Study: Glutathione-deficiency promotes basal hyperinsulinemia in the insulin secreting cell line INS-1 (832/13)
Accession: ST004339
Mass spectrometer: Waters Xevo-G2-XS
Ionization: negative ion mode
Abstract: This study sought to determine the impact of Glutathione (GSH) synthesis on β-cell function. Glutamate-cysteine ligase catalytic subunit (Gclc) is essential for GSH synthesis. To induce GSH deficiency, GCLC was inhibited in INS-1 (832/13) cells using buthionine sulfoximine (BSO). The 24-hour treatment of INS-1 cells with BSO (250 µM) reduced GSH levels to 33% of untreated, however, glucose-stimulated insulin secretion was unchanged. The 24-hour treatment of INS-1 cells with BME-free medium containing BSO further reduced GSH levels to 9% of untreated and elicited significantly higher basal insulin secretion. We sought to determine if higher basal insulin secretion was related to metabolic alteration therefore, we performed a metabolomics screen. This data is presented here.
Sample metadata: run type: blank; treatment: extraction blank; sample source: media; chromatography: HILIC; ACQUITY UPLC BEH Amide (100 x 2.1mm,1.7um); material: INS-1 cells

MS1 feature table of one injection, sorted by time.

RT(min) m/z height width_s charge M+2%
3.47 423.281 3.3e3 7 - -
3.48 219.045 4.0e4 3 1 -
3.48 210.930 9.4e3 4 - -
3.48 344.974 5.2e3 5 - -
3.48 307.014 4.3e3 3 - -
3.48 288.908 3.9e3 3 - -
3.48 457.235 3.3e3 4 - -
3.48 439.874 3.2e3 4 - -
3.48 208.933 2.1e4 4 - -
3.48 164.837 1.6e4 35 - -
3.48 342.977 4.8e3 3 - -
3.49 311.102 5.2e3 4 - -
3.49 162.838 1.9e4 31 - -
3.49 178.088 1.2e4 4 1 -
3.49 166.834 6.8e3 58 - -
3.50 180.066 3.6e4 4 1 -
3.50 178.085 1.2e4 4 1 -
3.50 222.345 5.7e3 2 - -
3.50 286.910 7.9e3 5 - -
3.50 267.060 4.9e3 3 - -
3.50 526.163 4.4e3 5 1 -
3.50 288.911 3.8e3 3 - -
3.50 470.146 3.2e3 6 - -
3.51 236.054 8.2e3 4 - -
3.51 299.221 4.2e3 6 - -
3.51 298.215 3.2e3 4 - -
3.51 292.178 6.5e3 3 - -
3.51 192.065 4.5e3 2 - -
3.51 145.060 3.6e3 9 - -
3.52 293.180 1.1e4 3 - -
3.52 314.082 8.3e3 4 1 -
3.52 330.167 2.7e4 4 - -
3.52 295.107 8.8e3 4 1 -
3.52 328.161 8.0e3 4 - -
3.52 281.147 4.5e3 3 - -
3.52 312.049 3.2e3 5 - -
3.53 270.167 4.0e3 3 - -
3.53 277.118 4.1e3 4 - -
3.54 207.161 4.2e4 3 - -
3.54 206.160 1.9e4 3 - -
3.54 249.145 1.2e4 2 - -
3.54 252.442 1.0e4 2 - -
3.54 325.196 9.6e3 4 - -
3.54 253.155 7.8e3 3 - -
3.54 205.156 5.8e3 2 - -
3.54 254.160 4.4e3 4 - -
3.54 278.975 3.7e3 4 - -
3.54 156.910 3.6e3 7 - -
3.56 155.911 2.9e4 7 - -
3.57 157.906 2.4e4 7 - -
3.57 190.285 1.4e4 13 - -
3.57 182.929 1.1e4 4 1 55
3.57 222.990 7.7e3 10 - -
3.57 119.035 7.6e3 18 - -
3.57 118.040 6.2e3 12 - -
3.57 148.014 5.9e3 19 - -
3.57 278.162 4.6e3 4 - -
3.57 136.890 3.5e3 20 - -
3.57 368.994 3.5e3 13 - -
3.57 214.071 1.9e4 52 - -
3.57 134.046 8.7e3 13 1 -
3.58 276.978 8.1e3 12 - -
3.58 227.069 4.2e3 13 - -
3.58 265.039 4.0e3 5 - -
3.58 283.266 3.6e3 4 - -
3.59 134.893 8.8e3 18 - -
3.59 212.339 4.3e3 37 - -
3.60 186.044 3.4e4 2 - -
3.60 89.023 7.3e3 3 - -
3.60 412.305 3.7e3 3 1 -
3.61 205.097 1.3e4 5 1 -
3.61 270.976 1.1e4 2 - -
3.61 221.013 7.3e3 2 - -
3.62 156.012 3.8e3 3 - -
3.63 209.060 3.6e3 3 - -
3.65 248.973 1.3e4 24 - -
3.65 269.065 7.4e3 3 - -
3.65 216.980 4.1e3 2 - -
3.65 257.924 3.8e3 4 - -
3.66 201.025 7.9e3 15 - -
3.66 265.036 3.4e3 3 - -
3.68 381.080 4.2e3 17 - -
3.70 210.154 3.8e3 2 - -
3.70 269.108 1.3e4 3 - -
3.73 197.807 1.0e4 24 - -
3.73 431.227 5.4e3 3 - -
3.73 156.011 4.1e3 15 - -
3.74 311.183 4.5e3 3 - -
3.74 195.810 7.5e3 25 - -
3.74 199.804 4.9e3 25 - -
3.75 130.086 2.6e4 6 1 -
3.76 174.076 4.0e4 3 1 -
3.76 142.049 3.1e4 3 1 -
3.76 303.018 3.9e3 3 - -
3.76 98.060 3.8e3 3 - -
3.76 215.069 3.7e3 6 - -
3.76 201.069 1.7e4 3 - -
3.76 189.039 3.8e3 3 - -
3.77 171.113 2.3e4 7 1 -
3.77 167.082 6.4e3 3 1 -
3.77 436.104 4.6e3 3 - -
3.77 158.026 4.5e3 3 - -
3.77 153.102 5.1e3 7 1 -
3.79 268.068 4.8e3 5 - -
3.79 144.101 3.4e3 4 - -
3.81 283.263 4.1e3 3 - -
3.86 236.133 2.4e4 3 - -
3.86 235.130 5.1e3 3 - -
3.86 192.144 3.5e3 3 - -
3.87 215.080 9.1e3 3 - -
3.91 255.821 1.1e4 8 - -
3.91 219.845 1.0e4 7 - -
3.91 148.041 3.4e3 2 - -
3.91 160.841 1.8e4 28 - -
3.91 257.819 1.2e4 7 - -
3.91 221.841 7.2e3 7 - -
3.91 187.009 5.0e3 15 - -
3.91 259.815 4.0e3 5 - -
3.92 201.025 1.7e4 9 1 16
3.94 241.168 5.9e3 5 - -
3.95 240.165 3.2e3 4 - -
3.95 255.232 8.7e3 40 1 -
3.95 94.979 5.7e3 22 - -
3.96 126.018 7.9e3 9 - -
3.96 311.170 4.5e3 9 - -
3.96 283.263 4.1e3 7 - -
3.96 144.029 3.6e3 12 - -
3.97 189.070 6.0e3 4 - -
3.98 283.029 1.2e4 4 - -
3.98 325.184 6.4e3 21 1 11
3.98 319.006 4.0e3 4 - -
3.98 222.031 3.5e3 3 - -
3.98 173.101 3.8e4 3 - -
3.98 164.919 2.0e4 2 - -
3.98 351.133 2.0e4 3 - -
3.98 103.054 1.6e4 4 1 -
3.98 217.028 9.1e3 5 - -
3.98 352.129 5.2e3 3 1 -
3.98 171.093 3.8e3 4 - -
3.98 550.149 3.3e3 2 1 41
3.99 172.097 1.4e4 4 - -
3.99 121.028 6.3e3 3 1 -
3.99 246.074 1.0e4 6 - -
3.99 232.057 4.7e3 4 - -
4.00 398.107 1.7e4 14 1 32
4.00 261.041 9.5e3 4 1 -
4.00 267.067 7.7e3 8 - -
4.00 442.141 7.6e3 10 1 41
4.00 540.178 6.3e3 9 1 46
4.00 260.073 4.6e3 6 - -
4.00 371.103 1.9e4 10 1 37
4.00 469.143 8.6e3 12 1 38
4.00 237.090 4.7e3 9 - -
4.00 342.077 3.2e3 12 - -
4.01 390.144 9.0e3 5 - -
4.01 225.061 3.5e3 2 - -
4.01 496.160 3.2e3 11 1 -
4.02 142.066 2.6e4 4 1 -
4.02 159.092 1.2e4 4 1 -
4.02 203.342 2.7e4 3 - -
4.02 429.154 7.6e3 4 1 -
4.02 285.082 4.7e3 3 - -
4.02 425.122 4.5e3 15 - -
4.02 283.266 4.0e3 4 - -
4.02 361.006 3.8e3 6 1 -
4.02 131.991 3.5e3 2 - -
4.03 366.109 2.4e4 4 - -
4.03 332.079 6.8e3 8 - -
4.03 229.007 3.5e3 8 - -
4.07 317.148 1.2e4 5 1 -
4.07 356.159 5.4e3 5 - -
4.08 258.922 8.7e3 5 - -
4.08 249.135 2.0e4 4 - -
4.08 283.029 8.2e3 5 - -
4.08 305.146 6.3e3 3 - -
4.08 132.867 5.5e3 12 - -
4.08 221.141 5.3e3 3 - -
4.08 304.143 4.5e3 3 - -
4.08 134.864 4.3e3 17 - -
4.08 188.046 4.0e3 5 - -
4.09 130.843 3.2e4 4 - -
4.09 414.245 1.3e4 3 1 17
4.09 135.103 1.2e4 4 - -
4.09 343.171 1.1e4 5 1 -
4.09 179.054 1.1e4 12 - -
4.09 299.137 5.4e3 4 - -
4.09 329.156 5.1e3 4 - -
4.09 188.044 4.4e3 3 - -
4.09 235.074 3.4e3 7 - -
4.09 319.129 3.3e3 5 - -
4.09 377.122 3.3e3 2 - -
4.10 195.134 4.6e3 5 - -
4.11 253.067 3.5e3 3 - -
4.11 258.085 3.3e3 4 - -
4.11 309.029 3.2e3 3 - -
4.11 252.072 5.4e3 4 - -
4.12 169.097 1.8e4 3 1 -
4.12 210.154 7.2e3 3 - -
4.12 336.047 3.6e3 3 - -
4.13 311.182 8.9e3 5 - -
